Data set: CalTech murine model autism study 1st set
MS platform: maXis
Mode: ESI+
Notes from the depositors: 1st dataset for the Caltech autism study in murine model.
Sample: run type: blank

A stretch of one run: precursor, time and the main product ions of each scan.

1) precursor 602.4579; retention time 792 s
[230.9814,2], [292.1378,2], [293.1438,4], [294.1434,6], [306.1448,2], [307.1201,2], [310.1387,2], [320.1273,3], [321.1328,9], [322.1437,12], [323.1499,4], [332.1979,2], [334.1474,3], [337.1581,2], [348.2027,2], [349.1537,2], [376.1926,2], [404.2269,3], [433.2628,3], [446.2646,2], [447.2814,3], [461.2804,2], [474.3002,5], [475.2974,3], [502.3275,4], [503.3420,2], [516.3442,7], [517.3542,3], [531.3655,3], [544.3724,2], [545.3896,2], [572.4075,3], [587.4390,3], [599.3156,2], [599.4585,2], [602.4583,100]

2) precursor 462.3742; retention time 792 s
[128.1061,1], [170.1093,2], [189.1094,2], [191.0800,3], [202.0761,2], [207.1027,2], [208.1133,3], [220.1121,2], [221.1244,2], [222.1275,7], [223.1318,10], [224.1355,2], [228.0927,2], [236.1123,2], [238.1225,3], [248.1456,3], [251.1297,68], [252.1373,11], [264.0407,1], [264.1398,23], [265.1378,2], [265.1490,2], [266.1533,43], [267.1592,3], [276.1412,2], [279.1639,2], [321.2265,2], [392.3019,2], [402.2890,2], [430.3454,4], [432.3362,1], [445.3460,1], [452.8303,1], [460.4519,2], [462.3733,100]

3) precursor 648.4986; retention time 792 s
[99.0769,5], [108.0856,4], [174.0921,6], [176.0735,4], [177.0798,4], [202.1217,12], [230.1138,5], [244.1371,5], [248.1277,40], [249.1269,9], [294.1082,4], [308.1223,4], [328.1399,5], [351.1801,13], [352.1831,5], [353.3376,5], [364.1850,5], [376.1908,6], [376.2286,4], [377.1861,5], [391.1920,5], [404.2199,7], [410.4090,5], [418.2334,5], [481.2030,4], [483.3132,5], [547.3071,5], [573.4192,5], [593.3367,4], [630.4877,100], [631.4891,46], [632.4841,13], [639.8392,4], [646.4176,7], [646.5181,17], [648.5027,78]

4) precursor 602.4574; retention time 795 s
[99.0797,4], [152.9864,3], [172.0736,3], [174.0946,5], [197.0087,5], [204.1004,3], [228.9785,3], [253.0793,3], [264.2737,3], [269.0825,3], [293.1389,8], [303.1292,3], [307.2610,4], [308.1320,3], [309.1380,6], [321.1299,6], [322.1454,5], [323.1486,6], [334.1416,3], [377.1942,3], [399.3025,4], [404.2309,3], [432.2479,4], [446.2739,5], [502.3445,4], [503.3223,3], [503.3496,3], [516.3499,14], [530.3570,3], [531.3719,4], [545.3945,4], [573.4174,3], [587.4788,3], [599.5284,3], [600.4489,6], [602.4576,100]

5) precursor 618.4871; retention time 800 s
[149.0972,6], [187.1022,4], [202.1228,5], [204.1028,8], [216.1337,2], [217.1469,3], [296.1299,5], [307.1590,3], [308.1268,6], [324.1546,3], [336.1602,8], [337.1660,9], [339.1837,3], [348.1555,3], [350.1736,3], [352.1897,5], [362.1706,9], [363.1831,4], [376.1917,4], [377.1980,4], [391.2134,3], [418.2142,2], [460.2803,3], [474.2985,5], [488.3213,5], [530.3871,2], [558.3890,3], [602.4575,14], [603.4608,7], [604.4805,3], [615.4122,3], [615.5166,3], [615.5801,11], [616.4720,75], [616.5846,2], [618.4896,100]

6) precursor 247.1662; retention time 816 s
[84.0780,10], [124.0862,100], [135.9689,8], [136.9692,9], [137.9845,10], [148.0867,10], [149.0917,13], [163.1466,13], [165.1134,9], [181.9760,9], [189.1160,15], [230.8808,7]

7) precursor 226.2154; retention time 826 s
[83.0839,8], [90.9762,9], [117.9781,9], [119.9744,19], [127.9762,11], [135.9722,5], [139.9858,8], [143.9549,5], [161.9700,15], [179.9781,8], [183.1918,6], [184.1330,8], [184.2081,18], [184.9856,19], [185.2045,8], [226.2154,100]

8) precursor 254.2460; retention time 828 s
[100.1198,13], [123.1173,12], [125.1313,15], [137.0936,20], [157.1724,13], [172.0999,11], [211.1760,10], [212.2390,26], [213.2500,13], [254.2442,100]

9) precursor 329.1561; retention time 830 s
[81.0672,17], [115.0734,15], [121.0989,9], [148.0877,11], [155.1069,9], [181.0829,9], [188.0739,21], [194.8695,9], [197.0813,12], [207.1261,11], [210.0789,9], [245.8722,8], [254.9043,7], [261.0295,6], [263.8875,11], [265.2393,12], [271.1262,18], [281.2417,10], [283.8802,10], [327.2159,10], [327.2458,6], [329.1581,100]

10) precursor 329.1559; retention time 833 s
[125.0441,10], [125.0703,12], [167.0668,10], [177.1107,11], [197.0762,12], [198.0799,15], [210.2186,10], [227.8802,15], [231.8714,9], [235.9011,8], [253.9027,13], [263.8901,10], [264.8884,7], [270.7280,5], [273.1468,9], [281.9147,10], [283.1518,7], [285.9113,5], [294.6883,9], [313.6805,11], [323.3068,10], [327.1906,6], [327.3734,14], [329.1535,100]

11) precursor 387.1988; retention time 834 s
[113.0961,32], [137.0538,38], [138.0692,20], [167.0164,26], [198.0079,30], [216.8270,40], [226.0730,18], [238.1203,32], [255.1177,26], [260.9720,27], [283.1532,31], [295.1916,20], [320.9377,25], [325.1607,17], [339.3528,31], [341.1876,22], [342.1967,41], [346.2579,22], [370.1760,24], [371.2318,37], [382.6963,14], [384.4486,20], [385.1489,29], [385.2454,98], [385.2716,100]

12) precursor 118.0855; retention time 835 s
[94.9388,8], [112.9556,9], [118.0839,100]

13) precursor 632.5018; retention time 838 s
[121.0715,3], [150.0931,4], [174.0927,7], [177.0904,3], [191.1088,5], [199.0369,3], [202.1215,23], [204.1346,4], [205.0850,3], [205.1188,4], [213.1857,3], [216.1322,7], [217.1399,5], [255.0975,4], [268.3001,4], [269.3040,4], [279.1778,3], [282.1155,3], [310.1446,7], [324.1551,7], [338.1754,6], [362.1790,4], [364.1882,3], [366.2008,4], [415.3502,3], [469.2767,4], [576.3952,3], [577.4497,3], [615.4677,3], [616.4678,10], [617.4703,3], [629.4146,3], [629.5937,4], [630.4333,4], [630.4963,10], [632.5029,100]

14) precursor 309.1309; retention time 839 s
[82.9335,12], [138.0656,12], [162.0773,11], [164.1396,5], [205.1189,15], [207.1190,11], [209.1549,8], [210.1143,9], [212.2005,12], [214.0612,11], [227.0597,9], [237.1126,9], [245.2207,13], [249.1147,7], [251.0719,14], [251.1244,9], [268.2611,7], [268.2970,18], [270.2783,45], [271.2794,18], [274.0916,10], [307.1482,10], [307.1859,12], [307.2066,11], [309.1316,100]

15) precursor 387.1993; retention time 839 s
[144.0885,8], [154.1226,6], [196.1081,10], [197.0810,7], [218.9494,6], [221.7574,10], [257.1003,8], [269.0501,6], [292.1577,7], [311.1561,5], [336.6747,9], [341.1985,6], [343.9562,6], [349.1061,7], [351.2251,7], [366.0435,11], [369.0146,5], [384.1252,6], [384.6656,6], [385.1461,10], [385.1866,6], [385.2560,28], [387.1946,100]

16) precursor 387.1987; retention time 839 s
[123.1195,9], [133.0796,4], [139.0725,7], [144.1089,5], [168.1062,9], [176.9240,7], [191.9098,4], [230.9768,8], [297.1346,6], [317.1483,7], [331.1443,6], [339.2498,6], [341.1896,8], [351.1476,5], [384.8345,3], [385.1857,15], [385.2520,49], [385.2898,16], [387.1960,100]

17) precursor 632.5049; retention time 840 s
[149.0900,2], [151.0745,7], [164.1127,2], [174.0712,2], [175.1388,3], [178.1238,3], [189.1111,2], [192.1054,3], [200.0311,2], [201.1142,2], [202.1233,12], [204.1375,5], [216.1420,6], [217.1453,3], [229.1238,2], [253.1132,2], [312.1507,3], [321.1632,2], [324.1598,5], [335.1805,2], [338.1769,3], [367.2120,2], [376.1898,3], [387.2558,3], [415.3543,2], [603.4600,2], [615.5420,2], [616.4688,5], [629.2910,3], [629.4926,2], [629.5447,2], [630.1993,2], [630.3572,3], [630.4882,24], [630.7925,2], [632.5035,100]

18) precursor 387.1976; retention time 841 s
[79.0530,5], [80.9477,10], [138.0660,10], [195.0173,10], [199.1932,13], [205.1876,8], [209.0806,8], [255.1172,16], [256.1270,7], [267.1211,5], [267.9907,7], [302.9650,8], [312.0049,9], [327.1968,9], [339.3385,6], [341.1870,8], [357.1877,8], [385.2513,34], [385.2887,12], [387.1977,100]

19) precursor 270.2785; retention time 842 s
[83.0847,5], [85.1010,5], [195.2088,7], [211.0009,7], [211.0905,4], [213.1459,6], [226.2589,17], [227.0056,5], [227.2534,8], [234.1384,5], [254.2411,6], [268.2664,7], [270.2808,100]

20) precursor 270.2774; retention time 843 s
[124.0885,12], [126.1259,7], [163.1091,8], [177.0026,7], [189.0959,6], [189.1151,14], [209.1952,10], [209.2317,8], [226.2493,5], [227.2563,10], [268.2679,7], [270.2778,100]

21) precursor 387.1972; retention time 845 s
[80.9458,11], [117.9603,5], [121.0574,8], [121.9630,8], [137.1298,6], [143.0017,10], [146.0103,5], [164.0799,7], [169.0442,6], [169.0840,4], [182.0885,9], [271.2029,9], [273.1179,5], [277.2138,7], [283.1547,6], [340.3590,8], [341.1870,6], [346.0765,4], [355.3442,7], [384.2238,4], [385.1253,5], [385.1501,5], [385.1866,4], [385.2274,9], [385.2634,32], [387.2028,100]

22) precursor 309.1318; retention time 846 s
[110.1043,13], [130.0502,8], [148.9925,12], [149.0139,12], [191.0675,10], [191.1773,9], [234.1247,7], [239.0537,13], [249.1496,8], [256.0820,8], [261.0565,8], [268.2959,25], [271.2555,10], [272.9402,9], [279.9301,6], [292.1962,7], [307.1479,10], [307.1766,12], [307.2048,10], [309.1291,100]

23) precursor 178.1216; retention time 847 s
[92.0592,13], [119.0465,8], [123.0844,10], [135.9301,8], [153.9379,9], [154.9402,5], [160.0721,10], [178.1204,100]

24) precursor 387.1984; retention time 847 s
[98.9831,4], [117.9582,4], [163.1100,6], [173.0521,6], [183.0569,9], [190.8982,5], [197.0779,6], [223.0954,4], [233.1490,6], [245.1899,7], [250.2248,6], [255.1278,6], [295.1506,5], [301.1349,5], [313.1670,4], [341.1915,12], [347.0331,6], [369.0990,5], [385.1898,8], [385.2490,20], [385.2792,14], [385.3876,11], [387.1979,100]

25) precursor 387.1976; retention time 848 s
[80.9469,5], [117.9777,6], [137.0544,8], [181.0809,8], [182.0839,7], [254.1193,23], [283.1542,13], [341.1938,13], [362.0324,6], [371.2344,13], [385.1758,35], [385.2252,23], [385.2558,53], [385.2930,23], [387.2010,100]

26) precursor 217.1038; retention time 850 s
[133.9291,18], [135.9217,5], [151.9338,8], [174.9490,15], [176.9500,9], [188.1069,8], [192.9662,12], [201.1093,16], [217.1046,100]

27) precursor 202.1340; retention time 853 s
[84.0799,8], [120.0583,100], [122.0680,5], [133.9706,4], [139.0960,7], [142.0391,6], [153.9943,8], [161.9636,7], [177.9553,7], [180.9192,6], [183.1331,6], [197.9803,8], [202.1363,33]

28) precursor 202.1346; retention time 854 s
[87.0456,5], [100.1070,6], [120.0569,100], [121.0624,6], [133.9773,10], [135.9925,14], [142.0836,6], [161.9672,6], [178.9439,7], [179.9782,5], [188.9699,10], [202.1343,57]

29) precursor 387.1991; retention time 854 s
[115.9638,8], [178.9616,5], [180.0608,9], [191.9005,8], [198.0787,7], [215.1268,6], [240.0642,6], [253.1378,5], [255.1027,6], [312.1417,9], [324.8677,7], [329.1309,6], [332.7814,5], [336.2690,9], [341.1937,14], [380.8544,4], [384.9680,5], [385.1723,7], [385.2569,35], [387.1948,100]

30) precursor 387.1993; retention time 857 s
[123.0393,7], [146.9832,6], [171.1078,6], [197.0777,7], [206.9982,6], [211.0085,8], [229.1851,3], [255.1144,4], [270.1138,5], [295.1897,5], [333.2375,4], [341.1979,16], [344.1525,4], [369.2188,9], [381.2675,8], [385.1661,12], [385.2574,57], [385.3013,10], [387.1979,100]

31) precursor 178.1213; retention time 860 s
[119.0472,8], [134.9848,11], [135.9258,14], [146.0585,8], [153.9339,11], [155.9342,17], [160.0702,8], [178.1240,100]

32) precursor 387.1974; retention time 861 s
[113.0581,8], [183.0682,6], [219.0289,9], [255.1176,17], [295.1870,5], [303.2034,4], [317.2042,7], [341.1884,4], [342.2112,11], [367.2371,8], [371.2375,8], [383.8734,12], [384.9840,7], [385.0315,8], [385.1824,27], [385.2491,56], [385.3184,8], [387.1986,100]

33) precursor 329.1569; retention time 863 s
[132.9743,8], [147.1134,7], [162.9057,6], [169.0479,8], [178.8714,8], [182.1170,10], [219.9846,10], [230.8874,7], [239.8759,6], [245.8520,8], [257.1244,10], [262.8902,8], [264.8889,5], [267.1163,4], [268.0662,6], [268.2587,3], [281.8915,3], [286.9046,6], [295.1795,5], [327.1283,20], [327.1959,7], [327.2277,6], [329.1552,100]

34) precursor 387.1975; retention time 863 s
[80.9467,5], [123.0373,6], [123.1190,6], [137.0569,6], [153.1190,8], [196.0693,5], [225.0468,4], [253.0264,6], [255.1156,7], [275.0197,6], [325.1649,5], [325.2040,6], [327.8070,4], [329.1760,7], [329.6827,4], [341.1881,10], [349.1102,8], [353.2090,6], [365.0216,5], [367.0043,6], [385.1773,18], [385.2000,18], [385.2535,53], [385.2975,4], [385.6617,3], [387.2007,100]

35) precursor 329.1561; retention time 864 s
[99.0786,8], [124.0474,8], [137.0556,10], [168.0844,10], [207.1290,8], [231.1263,7], [255.1218,9], [273.0479,9], [280.9149,5], [281.9020,9], [282.2937,7], [284.1547,8], [286.9757,7], [295.1507,8], [314.0803,8], [321.2296,7], [327.1808,18], [327.3727,6], [329.1523,100]

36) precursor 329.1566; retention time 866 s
[80.9458,11], [115.9676,12], [154.0546,9], [166.1000,11], [187.9916,11], [190.1953,10], [197.0770,11], [207.8860,8], [245.8704,9], [247.8779,10], [252.8806,6], [256.1241,10], [259.9842,13], [263.8864,24], [276.2074,10], [282.8908,10], [313.1055,11], [314.0967,10], [327.1397,14], [327.2146,34], [327.2813,11], [329.1584,100]

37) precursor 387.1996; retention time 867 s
[115.0714,8], [137.0564,9], [148.9353,9], [162.9070,7], [163.1505,7], [165.8641,12], [221.0014,12], [237.1058,8], [283.1242,10], [304.0360,10], [304.9752,6], [307.0315,7], [314.3423,7], [341.1913,8], [345.1542,5], [348.9604,6], [361.9096,14], [369.1689,8], [385.1078,6], [385.1870,21], [385.2508,56], [385.4184,6], [387.1973,100]

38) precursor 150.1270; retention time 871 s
[92.0554,10], [116.9668,8], [135.1004,8], [150.1289,100]

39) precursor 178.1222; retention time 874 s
[119.0502,29], [178.1219,100]

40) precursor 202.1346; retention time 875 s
[82.9452,4], [120.0573,100], [120.1284,5], [121.0634,8], [122.0565,8], [139.0907,5], [150.9592,2], [156.9786,3], [161.0905,5], [177.9828,5], [179.9887,4], [202.1329,65]
